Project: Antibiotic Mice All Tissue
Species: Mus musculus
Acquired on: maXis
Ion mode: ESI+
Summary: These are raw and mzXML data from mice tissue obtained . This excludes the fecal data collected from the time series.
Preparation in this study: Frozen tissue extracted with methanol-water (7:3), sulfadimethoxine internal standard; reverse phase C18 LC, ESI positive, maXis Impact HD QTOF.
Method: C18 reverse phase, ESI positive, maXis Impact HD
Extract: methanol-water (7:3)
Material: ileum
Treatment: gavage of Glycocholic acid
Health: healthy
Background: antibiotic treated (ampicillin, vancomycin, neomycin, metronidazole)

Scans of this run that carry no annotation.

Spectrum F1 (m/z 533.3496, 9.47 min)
133.1010  44 / 237.1824  45 / 249.0658  87 / 305.1246  479 / 306.1323  79 / 361.1187  45 / 361.1902  999 / 362.1948  299 / 363.1961  73 / 417.2533  395 / 418.2534  48 / 473.3146  157 / 495.2996  58

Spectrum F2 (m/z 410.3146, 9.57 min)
91.0540  73 / 93.0716  66 / 95.0845  49 / 107.0505  79 / 109.1027  115 / 119.0864  51 / 121.0551  47 / 122.0723  63 / 133.0981  106 / 135.1132  63 / 148.1232  62 / 150.0625  151 / 151.0743  999 / 152.0748  148 / 157.1006  47 / 163.0753  140 / 175.0732  53 / 177.0870  79 / 189.0461  49 / 189.0883  327 / 190.1018  58 / 191.1039  349 / 192.1074  50 / 203.1766  46 / 205.1221  79 / 206.1280  48 / 227.1185  47 / 311.1163  52

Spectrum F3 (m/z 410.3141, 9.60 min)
81.0695  59 / 91.0550  46 / 95.0857  69 / 107.0480  75 / 111.0480  43 / 122.0723  63 / 123.0808  126 / 123.1198  77 / 135.0824  64 / 135.1224  57 / 147.1163  70 / 150.0686  182 / 151.0754  999 / 152.0776  88 / 165.0897  175 / 173.0978  75 / 175.1118  88 / 176.0851  49 / 177.0903  46 / 189.0914  284 / 190.0924  71 / 191.1046  480 / 203.1055  83 / 205.1175  48 / 206.1261  52 / 218.1299  69 / 231.1314  61 / 273.1820  48

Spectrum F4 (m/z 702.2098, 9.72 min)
119.0881  85 / 167.0530  306 / 184.0748  400 / 223.0610  491 / 224.0554  73 / 225.0461  245 / 226.0437  71 / 267.0012  87 / 281.0518  186 / 285.0080  496 / 286.0033  195 / 299.0610  369 / 300.0605  297 / 301.0545  101 / 302.0553  77 / 341.0161  145 / 355.0683  999 / 356.0700  334 / 357.0769  100 / 359.0272  460 / 360.0273  132 / 361.0346  86 / 371.1006  332 / 372.0988  100 / 373.0968  135 / 415.0473  119 / 429.0886  284 / 431.0922  102

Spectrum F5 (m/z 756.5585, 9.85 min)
177.0490  21 / 184.0711  999 / 185.0731  30 / 756.5626  706

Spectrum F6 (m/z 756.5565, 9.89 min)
184.0717  999 / 185.0725  42 / 756.5578  638

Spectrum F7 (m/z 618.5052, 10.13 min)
81.0717  590 / 88.0599  359 / 123.1108  481 / 125.9938  413 / 134.1097  263 / 143.0942  300 / 159.1142  377 / 163.1455  263 / 189.1655  309 / 275.2321  404 / 289.0822  300 / 303.2599  272 / 338.2666  304 / 415.9729  340 / 433.9846  336 / 450.4116  263 / 455.9809  459 / 476.0033  440 / 477.9812  372 / 540.0012  999 / 558.0216  659

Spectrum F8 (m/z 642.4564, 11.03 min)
97.1010  58 / 141.9883  56 / 224.8755  55 / 584.4360  144 / 584.4979  999 / 585.5056  370 / 586.5117  121 / 603.4321  64 / 605.4596  59

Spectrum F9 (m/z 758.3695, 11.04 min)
184.0711  181 / 185.0718  55 / 198.8642  63 / 223.0592  141 / 225.0416  61 / 254.8305  55 / 285.0120  81 / 300.0571  66 / 355.0677  239 / 371.0977  88 / 410.0368  64 / 432.6868  87 / 503.3276  70 / 584.4453  110 / 584.4964  999 / 585.5003  347 / 586.5016  141

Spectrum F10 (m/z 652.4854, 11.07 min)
184.0196  56 / 369.1356  48 / 450.5266  56 / 584.4111  54 / 584.4963  999 / 585.5123  170 / 586.5213  154 / 608.4121  72 / 609.4225  72 / 617.3271  60 / 617.4445  82 / 618.4567  86

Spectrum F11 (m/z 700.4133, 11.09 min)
140.0376  30 / 223.0552  56 / 263.0866  31 / 297.0802  25 / 301.0641  27 / 355.0677  107 / 356.0718  68 / 359.0209  52 / 584.4973  999 / 585.4401  25 / 585.4970  328 / 586.4560  29 / 586.5057  92 / 645.3595  72

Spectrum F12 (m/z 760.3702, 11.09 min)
132.9841  56 / 140.0593  55 / 175.0258  53 / 184.0748  168 / 185.0794  54 / 200.8549  53 / 223.0572  139 / 239.1019  55 / 271.1462  60 / 284.9995  120 / 287.0070  106 / 299.0581  67 / 300.0681  112 / 341.0206  67 / 355.0679  192 / 356.0037  62 / 356.0759  63 / 359.0293  92 / 371.1020  173 / 403.1513  54 / 423.1604  62 / 584.5004  999 / 585.4998  376 / 586.4597  72 / 586.5013  107

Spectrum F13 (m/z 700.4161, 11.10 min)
139.1093  29 / 164.9236  47 / 167.0492  35 / 223.0585  88 / 285.0079  53 / 299.0557  54 / 326.4000  28 / 349.2356  30 / 355.0675  116 / 356.0649  131 / 357.0659  39 / 359.0315  45 / 371.0977  34 / 429.0857  34 / 431.0780  39 / 584.4966  999 / 585.5018  272 / 586.4968  120 / 634.5187  43 / 646.3568  46

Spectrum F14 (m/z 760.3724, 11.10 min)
184.0752  117 / 196.8594  87 / 200.0367  39 / 223.0587  56 / 285.0123  60 / 299.0618  95 / 341.0169  35 / 355.0136  41 / 355.0617  85 / 356.0698  86 / 359.0234  73 / 371.0876  49 / 374.1046  37 / 584.3804  53 / 584.4149  58 / 584.4987  999 / 585.5003  386 / 586.5054  88 / 670.6125  42

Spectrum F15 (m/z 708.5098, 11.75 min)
176.0684  66 / 177.0726  48 / 439.2049  159 / 495.1604  49 / 495.2122  125 / 495.2624  581 / 496.2695  236 / 497.2712  176 / 551.3226  999 / 552.3311  250 / 553.3596  80 / 572.4501  44 / 607.2689  49 / 607.3959  904 / 608.3867  306 / 609.3963  104 / 639.4625  122 / 639.5005  218 / 640.5497  62 / 663.3445  45 / 663.4454  710 / 664.4559  269 / 665.4532  111 / 666.4669  48

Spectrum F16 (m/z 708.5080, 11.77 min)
142.9418  50 / 303.1132  41 / 337.2810  81 / 439.2061  71 / 495.2655  542 / 496.1536  45 / 496.2669  155 / 497.2552  47 / 551.3254  769 / 552.2354  53 / 552.2945  102 / 552.3388  176 / 553.3470  82 / 581.0045  46 / 607.3889  999 / 608.3975  280 / 609.3968  144 / 639.4942  131 / 640.4907  65 / 663.4553  539 / 664.4077  54 / 664.4494  331

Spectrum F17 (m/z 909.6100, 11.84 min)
124.0878  594 / 125.0925  36 / 158.9609  34 / 162.0457  34 / 176.0623  45 / 189.0877  28 / 206.1442  49 / 207.1301  39 / 216.9228  42 / 218.9189  43 / 226.9480  97 / 234.1762  29 / 246.2366  38 / 247.1646  999 / 248.1736  139 / 249.0733  30 / 249.1633  29 / 266.9277  28 / 314.8532  29 / 496.2687  29 / 615.4771  33 / 639.4789  34 / 665.5186  45 / 685.4415  48 / 686.4144  38 / 687.4305  29 / 780.5515  58 / 818.8886  33

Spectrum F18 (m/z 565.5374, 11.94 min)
77.0400  43 / 82.0678  35 / 107.9728  34 / 167.1750  43 / 176.0625  39 / 252.2417  60 / 252.2667  75 / 264.1810  34 / 264.2644  999 / 265.2626  226 / 282.2760  148 / 283.2724  41 / 302.9600  36 / 310.3149  51

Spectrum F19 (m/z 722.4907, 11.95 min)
162.0507  110 / 397.2893  46 / 446.1902  53 / 586.4308  73 / 586.5107  999 / 587.5124  294 / 588.5005  133 / 685.4306  93

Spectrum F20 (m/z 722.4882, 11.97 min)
586.4426  72 / 586.5129  999 / 587.5145  429 / 588.5219  74 / 595.4524  47 / 685.4200  107

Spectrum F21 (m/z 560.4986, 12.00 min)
264.2692  153 / 560.4981  999

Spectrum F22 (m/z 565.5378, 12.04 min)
107.0725  45 / 113.0958  38 / 143.0212  40 / 149.1338  47 / 163.1441  38 / 236.1199  35 / 252.2639  114 / 264.2661  999 / 265.2664  160 / 280.2667  43 / 282.2774  123 / 283.2762  97 / 301.0274  36 / 562.4618  53 / 562.4978  48 / 563.5135  59

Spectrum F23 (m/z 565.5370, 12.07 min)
111.1138  62 / 160.0274  53 / 250.2525  58 / 262.2444  80 / 264.2664  999 / 265.2726  268 / 282.2763  196 / 283.2792  67 / 562.5026  80 / 563.2341  49
